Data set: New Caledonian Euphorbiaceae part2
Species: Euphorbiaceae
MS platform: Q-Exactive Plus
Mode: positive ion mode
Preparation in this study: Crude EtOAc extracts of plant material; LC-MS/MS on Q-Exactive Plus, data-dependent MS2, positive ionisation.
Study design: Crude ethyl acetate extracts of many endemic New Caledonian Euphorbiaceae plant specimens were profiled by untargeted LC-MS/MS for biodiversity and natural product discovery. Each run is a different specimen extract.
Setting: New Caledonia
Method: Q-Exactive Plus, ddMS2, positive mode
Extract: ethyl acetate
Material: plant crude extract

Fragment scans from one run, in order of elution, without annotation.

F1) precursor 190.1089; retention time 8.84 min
• [67.0297,180]
• [80.0499,210]
• [107.0608,379]
• [108.0561,177]
• [148.0868,599]
• [149.0821,1000]
• [150.0898,268]
• [163.0978,195]
• [173.0817,194]
• [190.1083,585]

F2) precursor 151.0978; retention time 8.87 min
• [67.0297,68]
• [68.0501,128]
• [69.0454,122]
• [83.0609,102]
• [109.0765,193]
• [110.0717,533]
• [111.0795,680]
• [124.0871,171]
• [134.0714,141]
• [151.0978,1000]

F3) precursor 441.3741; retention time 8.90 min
• [69.0704,405]
• [81.0704,490]
• [95.0859,795]
• [107.0856,456]
• [109.1015,1000]
• [121.1013,566]
• [123.1171,410]
• [133.1014,342]
• [135.1168,383]
• [175.1478,359]

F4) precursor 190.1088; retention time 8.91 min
• [67.0297,154]
• [80.0500,161]
• [107.0607,371]
• [108.0561,168]
• [122.0714,151]
• [148.0868,595]
• [149.0821,1000]
• [150.0900,241]
• [173.0820,169]
• [190.1082,521]

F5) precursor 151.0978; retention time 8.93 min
• [67.0297,84]
• [68.0501,144]
• [69.0453,124]
• [83.0609,114]
• [109.0765,173]
• [110.0716,525]
• [111.0795,677]
• [124.0870,165]
• [134.0713,122]
• [151.0977,1000]

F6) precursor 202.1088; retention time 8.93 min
• [79.0296,47]
• [93.0450,52]
• [120.0558,166]
• [121.0639,45]
• [134.0713,59]
• [161.0822,1000]
• [162.0886,63]
• [175.0977,39]
• [179.0928,61]
• [202.1088,166]

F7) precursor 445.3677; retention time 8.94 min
• [57.0705,736]
• [69.0705,911]
• [71.0860,515]
• [81.0703,509]
• [83.0859,663]
• [95.0858,552]
• [97.1014,478]
• [137.0594,343]
• [139.0753,1000]
• [165.0908,831]

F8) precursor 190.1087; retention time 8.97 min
• [67.0297,193]
• [80.0501,228]
• [107.0606,394]
• [122.0714,173]
• [148.0867,576]
• [149.0820,1000]
• [150.0891,229]
• [163.0978,182]
• [173.0820,197]
• [190.1082,620]

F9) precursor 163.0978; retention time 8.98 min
• [54.0346,892]
• [81.0452,696]
• [95.0607,117]
• [113.9639,136]
• [121.0636,81]
• [122.0715,981]
• [123.0806,73]
• [136.0869,486]
• [140.0817,76]
• [163.0977,1000]

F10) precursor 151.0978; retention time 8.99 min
• [67.0297,78]
• [68.0501,124]
• [69.0453,131]
• [83.0609,111]
• [109.0764,185]
• [110.0716,518]
• [111.0794,667]
• [124.0870,184]
• [134.0713,138]
• [151.0976,1000]

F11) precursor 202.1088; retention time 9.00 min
• [79.0296,50]
• [93.0451,55]
• [120.0557,160]
• [121.0643,45]
• [134.0712,62]
• [161.0821,1000]
• [162.0897,59]
• [175.0977,47]
• [179.0927,59]
• [202.1087,204]

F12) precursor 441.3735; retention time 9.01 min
• [69.0704,383]
• [81.0704,442]
• [95.0859,824]
• [107.0858,447]
• [109.1014,1000]
• [121.1014,621]
• [123.1168,369]
• [135.1168,469]
• [231.2104,337]
• [245.2265,348]

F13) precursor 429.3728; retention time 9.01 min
• [57.0706,172]
• [71.0861,154]
• [85.1017,77]
• [149.0958,93]
• [163.1116,165]
• [165.0910,1000]
• [175.1118,67]
• [177.0908,120]
• [191.1066,145]
• [205.1220,134]

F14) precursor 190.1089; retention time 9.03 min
• [63.9575,222]
• [80.0500,195]
• [107.0608,436]
• [108.0561,187]
• [148.0868,597]
• [149.0820,1000]
• [150.0905,259]
• [163.0976,188]
• [173.0822,182]
• [190.1082,566]

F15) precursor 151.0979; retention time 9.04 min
• [67.0297,116]
• [68.0501,116]
• [69.0453,127]
• [83.0609,94]
• [109.0765,169]
• [110.0716,508]
• [111.0794,665]
• [124.0870,171]
• [134.0712,114]
• [151.0977,1000]

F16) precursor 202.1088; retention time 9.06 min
• [79.0296,41]
• [93.0451,51]
• [120.0558,183]
• [121.0641,48]
• [134.0713,46]
• [161.0821,1000]
• [162.0886,59]
• [175.0978,44]
• [179.0928,59]
• [202.1086,171]

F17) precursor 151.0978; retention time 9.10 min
• [67.0297,93]
• [68.0500,125]
• [69.0453,101]
• [83.0609,112]
• [109.0764,176]
• [110.0716,487]
• [111.0794,690]
• [124.0871,181]
• [134.0712,104]
• [151.0977,1000]

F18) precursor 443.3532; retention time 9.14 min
• [57.0706,182]
• [69.0705,522]
• [81.0704,319]
• [83.0860,366]
• [95.0860,381]
• [97.1016,211]
• [109.1015,260]
• [137.0598,169]
• [164.0836,193]
• [165.0910,1000]

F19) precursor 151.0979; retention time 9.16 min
• [67.0297,155]
• [68.0501,125]
• [69.0453,117]
• [83.0609,111]
• [109.0765,175]
• [110.0716,504]
• [111.0795,661]
• [124.0871,184]
• [134.0712,120]
• [151.0977,1000]

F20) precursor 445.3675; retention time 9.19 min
• [57.0705,848]
• [69.0705,932]
• [71.0861,633]
• [81.0703,554]
• [83.0860,850]
• [95.0858,579]
• [97.1015,525]
• [139.0754,590]
• [151.0753,375]
• [165.0910,1000]

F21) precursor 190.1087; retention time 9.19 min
• [67.0296,186]
• [80.0500,323]
• [107.0607,454]
• [108.0560,217]
• [122.0713,215]
• [148.0868,643]
• [149.0819,1000]
• [150.0892,284]
• [173.0822,188]
• [190.1080,655]

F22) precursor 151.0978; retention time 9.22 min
• [67.0297,115]
• [68.0501,117]
• [69.0453,118]
• [83.0608,100]
• [109.0764,172]
• [110.0716,533]
• [111.0794,723]
• [124.0870,184]
• [134.0712,132]
• [151.0976,1000]

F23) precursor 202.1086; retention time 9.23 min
• [79.0296,44]
• [93.0451,73]
• [120.0558,170]
• [121.0641,45]
• [134.0712,58]
• [161.0821,1000]
• [162.0889,54]
• [175.0975,34]
• [179.0925,53]
• [202.1086,172]

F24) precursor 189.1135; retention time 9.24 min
• [66.0344,160]
• [67.0296,148]
• [80.0499,138]
• [107.0606,653]
• [122.0715,124]
• [147.0662,242]
• [148.0866,1000]
• [149.0819,390]
• [150.0899,165]
• [189.1131,640]

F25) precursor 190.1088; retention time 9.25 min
• [67.0296,213]
• [80.0499,245]
• [107.0607,481]
• [108.0562,208]
• [122.0713,225]
• [148.0867,621]
• [149.0819,1000]
• [150.0896,316]
• [163.0974,201]
• [190.1078,595]

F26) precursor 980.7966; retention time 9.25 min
• [71.0860,24]
• [81.0702,21]
• [85.1013,21]
• [89.0598,21]
• [95.0859,31]
• [97.0765,25]
• [283.2628,1000]
• [284.2661,103]
• [311.2941,935]
• [312.2975,111]

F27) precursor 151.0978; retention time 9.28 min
• [67.0297,106]
• [68.0500,120]
• [69.0453,104]
• [83.0609,97]
• [109.0765,169]
• [110.0716,499]
• [111.0794,691]
• [124.0870,165]
• [134.0712,117]
• [151.0976,1000]

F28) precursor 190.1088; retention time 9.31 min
• [67.0296,186]
• [80.0500,283]
• [107.0606,504]
• [108.0563,200]
• [122.0713,200]
• [148.0867,614]
• [149.0818,1000]
• [150.0904,310]
• [173.0819,183]
• [190.1079,667]

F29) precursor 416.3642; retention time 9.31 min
• [57.0706,57]
• [71.0861,52]
• [150.0675,553]
• [151.0753,1000]
• [152.0796,99]
• [163.0755,55]
• [177.0907,94]
• [191.1066,353]
• [192.1094,38]
• [416.3649,153]

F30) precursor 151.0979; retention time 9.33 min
• [67.0297,100]
• [68.0501,112]
• [69.0453,113]
• [83.0609,103]
• [109.0766,167]
• [110.0716,473]
• [111.0795,691]
• [124.0871,185]
• [134.0713,98]
• [151.0977,1000]

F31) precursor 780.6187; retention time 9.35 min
• [57.0705,63]
• [171.1377,1000]
• [172.1413,64]
• [311.2940,877]
• [312.2975,103]

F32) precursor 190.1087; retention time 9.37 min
• [67.0297,212]
• [80.0499,283]
• [107.0606,569]
• [122.0714,218]
• [148.0867,792]
• [149.0819,1000]
• [150.0901,378]
• [163.0975,238]
• [173.0818,223]
• [190.1081,734]

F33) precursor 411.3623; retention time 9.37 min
• [57.0706,70]
• [69.0704,200]
• [81.0702,116]
• [83.0860,168]
• [95.0858,176]
• [97.0651,1000]
• [97.1015,96]
• [109.0650,927]
• [109.1013,127]
• [123.0805,110]

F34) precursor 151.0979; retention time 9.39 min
• [67.0297,116]
• [68.0500,110]
• [69.0453,124]
• [83.0609,100]
• [109.0764,156]
• [110.0716,493]
• [111.0794,717]
• [124.0871,182]
• [134.0712,123]
• [151.0976,1000]

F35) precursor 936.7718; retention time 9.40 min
• [69.0705,22]
• [71.0861,27]
• [83.0860,23]
• [89.0597,20]
• [95.0858,30]
• [283.2628,1000]
• [284.2662,108]
• [311.2941,971]
• [312.2973,116]

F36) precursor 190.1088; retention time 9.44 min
• [67.0296,187]
• [80.0500,218]
• [107.0607,485]
• [108.0555,208]
• [110.0714,202]
• [148.0867,727]
• [149.0820,1000]
• [150.0901,368]
• [163.0976,227]
• [190.1081,646]

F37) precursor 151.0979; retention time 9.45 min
• [67.0297,98]
• [68.0501,104]
• [69.0453,90]
• [83.0609,96]
• [109.0765,146]
• [110.0716,488]
• [111.0794,752]
• [124.0870,175]
• [134.0714,128]
• [151.0977,1000]

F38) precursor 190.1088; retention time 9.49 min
• [67.0297,238]
• [80.0501,195]
• [107.0607,589]
• [122.0715,200]
• [148.0868,814]
• [149.0820,1000]
• [150.0898,320]
• [163.0979,223]
• [173.0822,230]
• [190.1080,601]

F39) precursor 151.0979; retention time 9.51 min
• [67.0297,85]
• [68.0501,110]
• [69.0453,112]
• [83.0609,95]
• [109.0765,161]
• [110.0716,500]
• [111.0794,714]
• [124.0870,180]
• [134.0712,119]
• [151.0977,1000]

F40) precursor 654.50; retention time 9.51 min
• [89.0601,112]
• [133.0860,31]
• [311.2941,833]
• [312.2973,117]
• [654.4987,1000]

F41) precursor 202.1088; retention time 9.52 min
• [79.0296,50]
• [93.0450,62]
• [120.0557,172]
• [121.0640,43]
• [134.0712,52]
• [161.0821,1000]
• [162.0884,70]
• [175.0977,46]
• [179.0926,55]
• [202.1086,186]

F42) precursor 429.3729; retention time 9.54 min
• [57.0706,185]
• [71.0861,135]
• [85.1016,77]
• [149.0960,111]
• [163.1117,154]
• [164.0832,108]
• [165.0909,1000]
• [177.0908,129]
• [191.1065,126]
• [205.1222,122]

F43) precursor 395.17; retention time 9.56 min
• [69.0704,21]
• [95.0859,30]
• [98.0967,1000]
• [99.1000,43]
• [182.1538,148]
• [183.1574,20]
• [311.1168,497]
• [312.1194,56]

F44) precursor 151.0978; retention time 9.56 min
• [67.0297,141]
• [68.0501,114]
• [69.0453,127]
• [83.0609,106]
• [109.0765,168]
• [110.0716,478]
• [111.0795,691]
• [124.0871,161]
• [134.0714,127]
• [151.0977,1000]

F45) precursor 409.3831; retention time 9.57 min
• [69.0705,325]
• [81.0704,553]
• [95.0859,1000]
• [107.0859,406]
• [109.1015,875]
• [121.1015,462]
• [123.1170,404]
• [135.1169,457]
• [137.1324,448]
• [149.1326,521]

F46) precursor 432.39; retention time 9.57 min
• [57.0706,94]
• [71.0862,71]
• [164.0833,353]
• [164.1143,43]
• [165.0909,1000]
• [166.0944,661]
• [167.0966,146]
• [178.0946,41]
• [205.1225,75]
• [206.1257,87]

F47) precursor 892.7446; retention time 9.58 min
• [71.0860,29]
• [83.0859,22]
• [85.1016,20]
• [89.0599,21]
• [95.0859,33]
• [283.2630,1000]
• [284.2665,109]
• [311.2943,978]
• [312.2977,127]

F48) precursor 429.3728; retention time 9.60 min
• [57.0706,180]
• [71.0861,135]
• [85.1016,75]
• [149.0959,99]
• [163.1118,151]
• [164.0831,110]
• [165.0910,1000]
• [177.0910,115]
• [191.1064,129]
• [205.1222,143]

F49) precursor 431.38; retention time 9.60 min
• [57.0706,78]
• [71.0861,67]
• [163.1118,48]
• [164.0832,372]
• [165.0910,1000]
• [166.0943,308]
• [177.0911,52]
• [205.1223,105]
• [206.1258,49]
• [431.3833,43]

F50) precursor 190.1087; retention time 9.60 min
• [66.0344,196]
• [67.0297,185]
• [80.0500,251]
• [107.0606,592]
• [148.0868,731]
• [149.0820,1000]
• [150.0903,437]
• [163.0976,201]
• [173.0823,205]
• [190.1081,622]

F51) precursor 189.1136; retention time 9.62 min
• [66.0345,217]
• [80.0500,152]
• [107.0607,762]
• [108.0562,150]
• [122.0714,158]
• [147.0662,222]
• [148.0868,1000]
• [149.0821,398]
• [150.0901,248]
• [189.1133,730]

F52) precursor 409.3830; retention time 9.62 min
• [69.0705,358]
• [81.0703,704]
• [95.0859,1000]
• [107.0858,425]
• [109.1014,801]
• [121.1014,534]
• [123.1168,472]
• [135.1167,514]
• [149.1323,602]
• [191.1794,296]

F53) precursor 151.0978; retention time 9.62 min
• [67.0297,114]
• [68.0501,104]
• [69.0453,113]
• [83.0609,93]
• [109.0764,157]
• [110.0716,482]
• [111.0794,748]
• [124.0870,180]
• [134.0713,119]
• [151.0977,1000]

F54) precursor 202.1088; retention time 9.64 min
• [79.0295,47]
• [93.0451,51]
• [120.0557,155]
• [121.0641,37]
• [134.0712,52]
• [161.0820,1000]
• [162.0869,64]
• [175.0978,33]
• [179.0926,49]
• [202.1085,163]

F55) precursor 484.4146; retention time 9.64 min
• [58.0295,85]
• [60.0450,52]
• [67.0548,85]
• [70.0657,82]
• [84.0812,1000]
• [86.0604,115]
• [95.0859,77]
• [109.1013,72]
• [112.1124,50]
• [135.1163,54]

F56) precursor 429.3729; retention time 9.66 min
• [57.0706,165]
• [71.0861,135]
• [85.1016,73]
• [149.0959,84]
• [163.1116,152]
• [164.0832,112]
• [165.0910,1000]
• [177.0910,119]
• [191.1066,115]
• [205.1222,133]

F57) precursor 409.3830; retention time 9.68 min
• [69.0705,419]
• [81.0704,585]
• [95.0859,997]
• [107.0859,515]
• [109.1015,1000]
• [121.1013,597]
• [123.1170,537]
• [135.1169,558]
• [149.1325,840]
• [203.1796,355]

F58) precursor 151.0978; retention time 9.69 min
• [67.0297,74]
• [68.0501,84]
• [69.0453,80]
• [83.0609,88]
• [109.0765,129]
• [110.0716,464]
• [111.0795,787]
• [124.0871,156]
• [134.0713,105]
• [151.0978,1000]

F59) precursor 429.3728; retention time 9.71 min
• [57.0706,166]
• [71.0861,138]
• [149.0961,113]
• [163.1116,161]
• [164.0831,125]
• [165.0909,1000]
• [177.0909,116]
• [191.1064,111]
• [205.1221,134]
• [311.2944,105]

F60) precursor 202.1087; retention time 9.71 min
• [79.0295,51]
• [93.0451,45]
• [120.0557,167]
• [121.0638,50]
• [134.0712,47]
• [161.0820,1000]
• [162.0882,61]
• [175.0977,44]
• [179.0925,50]
• [202.1085,167]

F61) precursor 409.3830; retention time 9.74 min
• [69.0704,401]
• [81.0703,663]
• [95.0859,895]
• [107.0858,483]
• [109.1014,1000]
• [121.1013,616]
• [123.1169,510]
• [135.1167,648]
• [149.1324,806]
• [191.1794,354]

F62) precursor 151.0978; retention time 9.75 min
• [67.0297,97]
• [68.0501,89]
• [69.0453,67]
• [83.0609,75]
• [109.0764,137]
• [110.0716,456]
• [111.0794,768]
• [124.0871,170]
• [134.0712,102]
• [151.0977,1000]

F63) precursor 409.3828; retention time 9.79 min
• [69.0705,419]
• [81.0704,569]
• [95.0859,919]
• [107.0858,541]
• [109.1014,1000]
• [121.1014,567]
• [123.1170,494]
• [135.1168,656]
• [149.1325,806]
• [191.1794,345]

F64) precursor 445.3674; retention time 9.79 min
• [57.0706,528]
• [69.0705,728]
• [71.0861,335]
• [81.0703,472]
• [83.0860,561]
• [95.0859,474]
• [97.1015,464]
• [107.0857,267]
• [109.1014,302]
• [139.0753,1000]

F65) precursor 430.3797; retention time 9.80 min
• [57.0706,61]
• [71.0862,47]
• [163.1118,47]
• [164.0833,367]
• [165.0911,1000]
• [166.0944,99]
• [177.0910,53]
• [191.1067,45]
• [205.1225,109]
• [430.3801,87]

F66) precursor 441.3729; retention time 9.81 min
• [69.0705,284]
• [95.0860,310]
• [109.1015,303]
• [121.1012,265]
• [149.1324,232]
• [163.1480,198]
• [189.1635,211]
• [235.1693,360]
• [301.2528,309]
• [441.3723,1000]

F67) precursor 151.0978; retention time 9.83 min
• [67.0297,99]
• [68.0501,84]
• [69.0453,81]
• [83.0609,78]
• [109.0765,135]
• [110.0716,437]
• [111.0795,768]
• [124.0872,159]
• [134.0713,96]
• [151.0977,1000]

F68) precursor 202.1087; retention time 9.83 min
• [79.0296,45]
• [93.0451,55]
• [120.0558,164]
• [134.0714,55]
• [147.1167,45]
• [161.0821,1000]
• [162.0890,64]
• [175.0975,44]
• [179.0925,58]
• [202.1087,193]

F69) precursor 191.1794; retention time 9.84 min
• [69.0704,219]
• [83.0859,139]
• [93.0702,213]
• [95.0859,513]
• [107.0858,409]
• [109.1014,1000]
• [121.1013,633]
• [135.1168,585]
• [149.0819,224]
• [191.1793,739]

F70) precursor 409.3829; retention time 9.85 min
• [69.0705,471]
• [81.0704,625]
• [95.0859,972]
• [107.0858,580]
• [109.1015,1000]
• [121.1014,747]
• [123.1170,551]
• [135.1169,696]
• [149.1325,836]
• [191.1794,428]

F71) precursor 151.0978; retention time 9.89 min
• [67.0297,74]
• [68.0501,80]
• [69.0454,81]
• [83.0609,83]
• [109.0765,152]
• [110.0717,451]
• [111.0795,771]
• [124.0871,163]
• [134.0713,107]
• [151.0978,1000]

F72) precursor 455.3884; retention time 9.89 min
• [69.0705,213]
• [95.0860,250]
• [107.0859,265]
• [109.1015,220]
• [121.1014,275]
• [149.1326,205]
• [161.1326,203]
• [235.1693,356]
• [315.2681,289]
• [455.3884,1000]

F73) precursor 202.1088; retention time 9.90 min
• [79.0296,52]
• [93.0451,60]
• [120.0558,163]
• [121.0639,52]
• [134.0713,66]
• [161.0821,1000]
• [162.0894,75]
• [175.0976,60]
• [179.0925,50]
• [202.1086,248]

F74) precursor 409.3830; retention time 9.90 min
• [69.0705,414]
• [81.0705,581]
• [95.0860,1000]
• [107.0859,557]
• [109.1015,977]
• [121.1014,699]
• [123.1170,519]
• [135.1169,607]
• [149.1326,784]
• [191.1795,330]

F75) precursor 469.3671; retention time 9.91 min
• [69.0705,575]
• [81.0704,518]
• [83.0860,436]
• [95.0859,1000]
• [107.0859,769]
• [109.1015,837]
• [121.1014,794]
• [123.1170,596]
• [135.1169,608]
• [149.1325,465]

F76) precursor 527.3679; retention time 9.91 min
• [123.0418,121]
• [325.2499,111]
• [382.3205,103]
• [409.3079,1000]
• [410.3117,184]
• [425.3025,496]
• [426.3046,105]
• [439.3182,171]
• [495.3458,73]
• [509.3611,123]

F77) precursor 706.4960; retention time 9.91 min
• [57.0707,54]
• [383.1402,123]
• [439.2032,523]
• [440.2067,73]
• [495.2657,1000]
• [496.2693,188]
• [551.3286,114]
• [552.3317,22]

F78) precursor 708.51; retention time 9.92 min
• [57.0701,77]
• [383.1402,135]
• [384.1432,66]
• [439.2031,516]
• [440.2067,275]
• [495.2658,1000]
• [496.2693,560]
• [497.2728,124]
• [551.3287,125]
• [552.3318,72]

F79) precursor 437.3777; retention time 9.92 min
• [69.0705,652]
• [81.0704,589]
• [83.0861,476]
• [95.0860,1000]
• [107.0860,564]
• [109.1015,829]
• [121.1014,693]
• [123.1172,622]
• [173.1327,503]
• [239.1793,559]

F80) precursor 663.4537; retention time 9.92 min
• [57.0707,141]
• [327.0773,102]
• [383.1410,434]
• [384.1436,51]
• [439.2036,1000]
• [440.2070,140]
• [495.2661,960]
• [496.2694,178]
• [551.3290,29]

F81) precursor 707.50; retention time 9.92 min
• [57.0707,67]
• [383.1407,148]
• [384.1438,42]
• [439.2034,559]
• [440.2069,199]
• [495.2661,1000]
• [496.2694,424]
• [497.2731,42]
• [551.3290,115]
• [552.3325,51]

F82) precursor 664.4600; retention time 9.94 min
• [57.0706,182]
• [327.0775,131]
• [383.1407,492]
• [384.1442,169]
• [439.2033,1000]
• [440.2068,439]
• [441.2095,35]
• [495.2659,852]
• [496.2693,486]
• [497.2729,53]

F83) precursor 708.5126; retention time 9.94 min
• [57.0707,88]
• [383.1407,136]
• [439.2033,559]
• [440.2066,309]
• [441.2094,99]
• [495.2660,1000]
• [496.2693,706]
• [497.2725,244]
• [551.3287,110]
• [552.3324,96]

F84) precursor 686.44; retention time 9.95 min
• [57.0706,7]
• [89.0603,15]
• [686.4391,1000]

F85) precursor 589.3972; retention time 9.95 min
• [231.0984,64]
• [250.1010,108]
• [289.1369,190]
• [306.1636,181]
• [421.2092,333]
• [477.2719,468]
• [478.2746,85]
• [533.3346,348]
• [534.3378,72]
• [589.3970,1000]

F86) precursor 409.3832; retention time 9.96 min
• [69.0705,353]
• [81.0704,557]
• [95.0860,932]
• [107.0859,493]
• [109.1015,1000]
• [121.1014,540]
• [123.1170,539]
• [135.1169,559]
• [149.1326,694]
• [203.1797,343]

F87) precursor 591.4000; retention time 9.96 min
• [289.1366,269]
• [306.1638,225]
• [421.2085,196]
• [422.2123,375]
• [423.2070,257]
• [478.2744,545]
• [479.2697,402]
• [534.3368,454]
• [535.3344,296]
• [591.3972,1000]

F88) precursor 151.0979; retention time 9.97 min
• [67.0297,82]
• [68.0501,100]
• [69.0453,97]
• [83.0609,96]
• [109.0766,149]
• [110.0716,469]
• [111.0795,750]
• [124.0872,153]
• [134.0713,118]
• [151.0978,1000]

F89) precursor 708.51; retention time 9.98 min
• [57.0707,74]
• [64.0042,58]
• [383.1413,125]
• [439.2036,511]
• [440.2070,257]
• [495.2661,1000]
• [496.2693,529]
• [497.2713,99]
• [551.3295,136]
• [552.3336,67]

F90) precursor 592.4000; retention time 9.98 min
• [289.1367,180]
• [306.1636,191]
• [308.1609,173]
• [423.2072,497]
• [424.2084,185]
• [479.2711,705]
• [480.2714,333]
• [535.3347,546]
• [536.3348,322]
• [592.3979,1000]

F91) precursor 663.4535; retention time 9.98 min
• [57.0700,112]
• [327.0782,96]
• [383.1407,439]
• [384.1442,52]
• [439.2031,1000]
• [440.2073,136]
• [495.2659,976]
• [496.2691,165]
• [551.3304,23]
• [663.4625,65]

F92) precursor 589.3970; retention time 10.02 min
• [250.1008,100]
• [289.1367,164]
• [306.1634,186]
• [365.1461,64]
• [421.2087,303]
• [477.2715,462]
• [478.2740,65]
• [533.3340,334]
• [534.3364,82]
• [589.3966,1000]

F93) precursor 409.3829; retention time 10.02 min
• [69.0705,208]
• [81.0704,423]
• [95.0859,1000]
• [107.0858,289]
• [109.1015,708]
• [121.1013,426]
• [123.1170,384]
• [135.1168,369]
• [137.1324,503]
• [149.1324,444]

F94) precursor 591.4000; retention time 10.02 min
• [289.1367,211]
• [290.1398,215]
• [306.1637,237]
• [422.2112,418]
• [423.2078,233]
• [478.2742,624]
• [479.2710,366]
• [534.3367,447]
• [535.3342,336]
• [591.3979,1000]

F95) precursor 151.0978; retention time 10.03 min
• [67.0297,112]
• [68.0501,92]
• [69.0453,102]
• [83.0608,87]
• [109.0764,160]
• [110.0716,487]
• [111.0794,783]
• [124.0870,171]
• [134.0712,121]
• [151.0976,1000]

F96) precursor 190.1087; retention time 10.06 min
• [80.0499,321]
• [95.0858,340]
• [107.0607,633]
• [109.1014,328]
• [121.1014,360]
• [148.0867,876]
• [149.0819,1000]
• [150.0900,450]
• [173.0821,298]
• [190.1082,915]

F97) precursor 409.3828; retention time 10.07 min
• [69.0705,377]
• [81.0703,579]
• [95.0859,1000]
• [107.0858,454]
• [109.1014,992]
• [121.1014,580]
• [123.1170,470]
• [135.1168,515]
• [137.1324,479]
• [149.1324,626]

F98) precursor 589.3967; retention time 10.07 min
• [231.0982,62]
• [250.1003,98]
• [289.1367,183]
• [306.1632,181]
• [421.2084,320]
• [477.2711,452]
• [478.2739,81]
• [533.3344,327]
• [534.3377,69]
• [589.3958,1000]

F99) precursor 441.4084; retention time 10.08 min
• [81.0702,634]
• [95.0858,988]
• [107.0858,501]
• [109.1013,1000]
• [121.1012,646]
• [123.1167,659]
• [135.1167,630]
• [149.1324,572]
• [163.1477,569]
• [191.1791,454]

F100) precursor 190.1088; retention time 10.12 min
• [80.0500,270]
• [95.0859,267]
• [107.0607,521]
• [109.1014,276]
• [121.1014,281]
• [135.1170,265]
• [148.0869,806]
• [149.0818,1000]
• [150.0890,378]
• [190.1079,739]
